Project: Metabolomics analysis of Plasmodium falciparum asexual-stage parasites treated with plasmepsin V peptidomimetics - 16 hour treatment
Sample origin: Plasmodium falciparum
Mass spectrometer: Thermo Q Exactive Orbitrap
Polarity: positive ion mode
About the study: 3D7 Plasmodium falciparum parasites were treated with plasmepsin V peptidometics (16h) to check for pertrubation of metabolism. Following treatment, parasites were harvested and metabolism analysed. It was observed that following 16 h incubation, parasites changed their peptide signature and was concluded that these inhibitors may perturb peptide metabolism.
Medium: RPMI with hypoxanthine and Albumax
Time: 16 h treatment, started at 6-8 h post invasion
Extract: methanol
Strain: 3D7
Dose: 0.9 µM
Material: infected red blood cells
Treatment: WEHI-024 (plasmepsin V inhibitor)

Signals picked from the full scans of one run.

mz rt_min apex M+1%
545.342 4.40 2.6e5 -
286.128 4.40 2.3e5 -
422.325 4.40 2.0e5 -
828.549 4.40 2.0e5 -
511.359 4.40 1.9e5 -
90.520 4.40 1.8e5 -
494.359 4.40 1.5e5 -
770.608 4.40 1.3e5 -
532.336 4.40 7.9e4 -
226.107 4.40 5.7e4 -
842.716 4.42 2.9e5 -
454.294 4.42 2.8e5 -
405.165 4.42 2.4e5 -
90.633 4.42 1.9e5 -
778.822 4.42 1.7e5 -
244.190 4.42 1.6e5 -
640.314 4.42 9.2e4 -
508.340 4.42 8.7e4 -
158.154 4.42 5.3e4 -
540.304 4.43 2.6e5 -
494.324 4.43 1.9e5 -
87.511 4.43 1.6e5 -
644.498 4.43 1.4e5 -
840.703 4.43 7.1e4 -
412.341 4.43 7.0e4 -
802.685 4.45 2.0e5 -
152.070 4.45 1.9e5 -
213.098 4.45 1.9e5 -
653.914 4.45 1.3e5 -
398.326 4.46 2.8e5 -
510.391 4.46 2.7e5 -
360.323 4.46 2.4e5 -
386.326 4.46 2.1e5 -
833.582 4.46 2.1e5 -
452.313 4.46 1.9e5 -
747.615 4.46 1.7e5 -
762.510 4.46 1.6e5 -
502.325 4.46 1.2e5 -
662.717 4.46 1.1e5 -
455.297 4.46 7.5e4 -
156.138 4.48 2.9e5 -
337.115 4.48 2.9e5 -
270.097 4.48 1.8e5 -
636.403 4.48 1.6e5 -
830.710 4.48 1.6e5 -
87.518 4.48 8.2e4 -
538.520 4.48 7.6e4 -
247.166 4.48 7.3e4 -
300.107 4.50 2.9e5 -
355.126 4.50 1.9e5 -
269.128 4.50 1.7e5 -
87.287 4.50 1.2e5 -
400.244 4.50 7.6e4 -
92.044 4.50 4.2e4 -
770.562 4.51 2.5e5 -
301.117 4.51 2.4e5 -
790.544 4.51 2.0e5 -
90.066 4.51 1.3e5 -
468.308 4.51 1.3e5 -
482.323 4.53 2.9e5 38
843.728 4.53 2.5e5 -
748.623 4.53 1.8e5 -
504.305 4.53 1.1e5 -
747.563 4.54 2.4e5 -
468.343 4.54 1.6e5 -
640.585 4.54 6.9e4 -
647.615 4.56 1.2e5 -
837.612 4.56 7.6e4 -
92.851 4.56 4.6e4 -
844.730 4.57 1.4e5 -
359.097 4.57 1.1e5 -
87.518 4.57 6.9e4 -
788.508 4.57 6.5e4 -
90.185 4.57 5.2e4 -
90.520 4.59 1.7e5 -
388.254 4.59 1.2e5 -
215.102 4.60 2.9e5 -
331.254 4.60 2.6e5 56
528.234 4.60 1.4e5 -
464.334 4.60 1.3e5 -
180.066 4.60 6.3e4 -
90.633 4.62 1.8e5 -
173.117 4.62 1.3e5 -
836.538 4.62 1.3e5 -
214.107 4.63 2.2e5 -
210.076 4.63 8.1e4 -
251.164 4.63 5.1e4 -
670.609 4.65 3.1e5 -
86.952 4.65 2.9e5 -
195.065 4.65 2.5e5 -
193.143 4.65 2.4e5 -
171.101 4.65 2.3e5 -
289.162 4.65 2.3e5 -
113.334 4.65 2.2e5 -
196.097 4.65 2.1e5 -
267.180 4.65 2.1e5 -
154.086 4.65 2.0e5 -
215.126 4.65 1.8e5 -
268.191 4.65 1.6e5 -
90.521 4.65 1.6e5 -
